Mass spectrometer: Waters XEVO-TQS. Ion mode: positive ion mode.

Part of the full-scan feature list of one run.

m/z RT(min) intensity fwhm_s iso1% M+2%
252.340 7.26 1.3e8 14 - -
252.404 7.26 1.3e8 14 - -
252.468 7.26 1.3e8 10 - -
252.083 7.26 1.3e8 20 - -
760.561 7.26 1.3e8 157 - -
634.571 7.26 1.3e8 8 - -
569.974 7.26 1.3e8 8 - -
570.102 7.26 1.3e8 8 - -
570.422 7.26 1.3e8 8 - -
570.550 7.26 1.3e8 8 - -
359.846 7.26 1.3e8 102 - -
359.910 7.26 1.3e8 104 - -
359.974 7.26 1.3e8 104 - -
360.038 7.26 1.3e8 104 - -
360.102 7.26 1.3e8 104 - -
360.166 7.26 1.3e8 104 - -
360.230 7.26 1.3e8 104 - -
360.294 7.26 1.3e8 104 - -
360.358 7.26 1.3e8 106 - -
358.310 7.26 1.3e8 12 - -
358.374 7.26 1.3e8 110 - -
362.727 7.26 1.3e8 24 - -
362.791 7.26 1.3e8 47 - -
363.176 7.26 1.3e8 27 - -
363.240 7.26 1.3e8 20 - -
363.304 7.26 1.3e8 16 - -
363.368 7.26 1.3e8 14 - -
363.432 7.26 1.3e8 14 - -
362.151 7.26 1.3e8 16 - -
362.215 7.26 1.3e8 16 - -
362.279 7.26 1.3e8 16 - -
362.087 7.26 1.3e8 18 - -
362.023 7.26 1.3e8 22 - -
362.407 7.26 1.3e8 18 - -
361.959 7.26 1.3e8 24 - -
361.831 7.26 1.3e8 24 - -
362.471 7.26 1.3e8 24 - -
362.535 7.26 1.3e8 18 - -
362.599 7.26 1.3e8 20 - -
362.663 7.26 1.3e8 20 - -
361.767 7.26 1.3e8 73 - -
361.703 7.26 1.3e8 82 - -
361.639 7.26 1.3e8 104 - -
361.895 7.26 1.3e8 27 - -
362.343 7.26 1.3e8 14 - -
760.625 7.29 1.3e8 155 - -
570.038 7.29 1.3e8 8 - -
570.166 7.29 1.3e8 8 - -
570.230 7.29 1.3e8 8 - -
570.294 7.29 1.3e8 8 - -
570.358 7.29 1.3e8 8 - -
570.486 7.29 1.3e8 8 - -
145.080 7.32 1.3e8 198 - -
145.016 7.32 1.3e8 198 - -
144.952 7.36 1.3e8 200 - -
145.336 7.36 1.3e8 175 - -
145.272 7.36 1.3e8 181 - -
145.208 7.36 1.3e8 196 - -
145.144 7.36 1.3e8 202 - -
144.632 7.36 1.3e8 194 - -
144.568 7.36 1.3e8 177 - -
144.504 7.36 1.3e8 167 - -
144.696 7.36 1.3e8 196 - -
144.888 7.36 1.3e8 202 - -
144.824 7.36 1.3e8 198 - -
144.760 7.36 1.3e8 198 - -
146.873 7.36 1.3e8 151 - -
760.689 7.36 1.3e8 155 - -
760.881 7.43 1.3e8 153 - -
760.817 7.46 1.3e8 155 - -
760.753 7.46 1.3e8 155 - -
359.590 7.49 1.3e8 110 - -
820.290 7.53 1.3e8 10 - -
820.354 7.53 1.3e8 10 - -
820.418 7.53 1.3e8 10 - -
820.482 7.53 1.3e8 10 - -
820.546 7.53 1.3e8 10 - -
820.610 7.53 1.3e8 10 - -
820.674 7.53 1.3e8 8 - -
820.738 7.53 1.3e8 8 - -
820.802 7.53 1.3e8 8 - -
820.866 7.53 1.3e8 8 - -
820.226 7.53 1.3e8 8 - -
820.162 7.53 1.3e8 10 - -
819.906 7.53 1.3e8 8 - -
819.970 7.53 1.3e8 8 - -
820.034 7.53 1.3e8 8 - -
820.098 7.53 1.3e8 10 - -
820.930 7.53 1.3e8 8 - -
821.058 7.53 1.3e8 10 - -
821.122 7.53 1.3e8 10 - -
821.186 7.53 1.3e8 8 - -
821.250 7.53 1.3e8 8 - -
821.314 7.53 1.3e8 8 - -
821.378 7.53 1.3e8 8 - -
820.994 7.53 1.3e8 12 - -
821.442 7.53 1.3e8 8 - -
757.808 7.56 1.3e8 110 - -
732.521 7.56 1.3e8 14 - -
732.457 7.56 1.3e8 16 - -
361.511 7.56 1.3e8 110 - -
761.201 7.60 1.3e8 155 - -
761.009 7.60 1.3e8 153 - -
760.945 7.60 1.3e8 151 - -
761.073 7.60 1.3e8 153 - -
360.422 7.60 1.3e8 112 - -
358.438 7.60 1.3e8 114 - -
761.137 7.66 1.3e8 153 - -
780.407 7.66 1.3e8 77 - -
784.056 7.66 1.3e8 126 - -
784.120 7.66 1.3e8 133 - -
784.184 7.66 1.3e8 135 - -
784.312 7.66 1.3e8 133 - -
784.376 7.66 1.3e8 135 - -
784.440 7.66 1.3e8 135 - -
784.504 7.66 1.3e8 133 - -
784.248 7.66 1.3e8 135 - -
785.080 7.66 1.3e8 124 - -
785.144 7.66 1.3e8 122 - -
780.023 7.70 1.3e8 75 - -
780.087 7.70 1.3e8 75 - -
780.151 7.70 1.3e8 77 - -
780.215 7.70 1.3e8 77 - -
780.279 7.70 1.3e8 77 - -
780.919 7.70 1.3e8 73 - -
780.983 7.70 1.3e8 73 - -
780.343 7.70 1.3e8 77 - -
780.471 7.70 1.3e8 77 - -
780.535 7.70 1.3e8 77 - -
780.663 7.70 1.3e8 77 - -
780.727 7.70 1.3e8 77 - -
780.791 7.70 1.3e8 73 - -
780.855 7.70 1.3e8 75 - -
780.599 7.70 1.3e8 77 - -
781.047 7.70 1.3e8 73 - -
781.111 7.70 1.3e8 73 - -
784.696 7.70 1.3e8 128 - -
784.632 7.70 1.3e8 133 - -
784.568 7.70 1.3e8 133 - -
785.208 7.70 1.3e8 122 - -
785.272 7.70 1.3e8 122 - -
784.760 7.70 1.3e8 124 - -
784.824 7.70 1.3e8 124 - -
784.888 7.70 1.3e8 122 - -
782.135 7.70 1.3e8 122 - -
782.199 7.70 1.3e8 122 - -
782.327 7.70 1.3e8 122 - -
781.175 7.70 1.3e8 73 - -
781.239 7.70 1.3e8 73 - -
781.303 7.70 1.3e8 71 - -
783.992 7.77 1.3e8 124 - -
785.016 7.77 1.3e8 122 - -
784.952 7.77 1.3e8 122 - -
782.071 7.77 1.3e8 122 - -
782.263 7.77 1.3e8 122 - -
782.391 7.77 1.3e8 122 - -
782.456 7.77 1.3e8 122 - -
360.422 7.77 1.3e8 112 - -
358.438 7.77 1.3e8 114 - -
761.265 7.80 1.3e8 94 - -
779.959 7.80 1.3e8 71 - -
785.336 7.80 1.3e8 122 - -
782.007 7.80 1.3e8 118 - -
781.367 7.80 1.3e8 71 - -
781.495 7.80 1.3e8 69 - -
781.431 7.80 1.3e8 71 - -
782.520 7.80 1.3e8 122 - -
830.469 7.80 1.3e8 39 - -
830.405 7.80 1.3e8 37 - -
785.400 7.83 1.3e8 122 - -
785.464 7.83 1.3e8 120 - -
784.888 7.83 1.3e8 122 - -
830.533 7.83 1.3e8 39 - -
830.277 7.83 1.3e8 37 - -
806.398 7.83 1.3e8 102 - -
757.808 7.87 1.3e8 110 - -
761.329 7.87 1.3e8 96 - -
761.393 7.87 1.3e8 94 - -
785.528 7.87 1.3e8 114 - -
782.583 7.87 1.3e8 120 - -
830.597 7.87 1.3e8 35 - -
830.661 7.87 1.3e8 35 - -
830.917 7.87 1.3e8 31 - -
830.085 7.87 1.3e8 35 - -
830.149 7.87 1.3e8 35 - -
830.213 7.87 1.3e8 37 - -
830.341 7.87 1.3e8 37 - -
806.462 7.87 1.3e8 104 - -
806.334 7.87 1.3e8 112 - -
830.725 7.90 1.3e8 33 - -
831.045 7.90 1.3e8 35 - -
830.021 7.90 1.3e8 33 - -
831.301 7.90 1.3e8 33 - -
359.590 7.90 1.3e8 110 - -
783.992 7.94 1.3e8 124 - -
782.647 7.94 1.3e8 116 - -
830.789 7.94 1.3e8 33 - -
830.853 7.94 1.3e8 33 - -
831.109 7.94 1.3e8 35 - -
831.173 7.94 1.3e8 33 - -
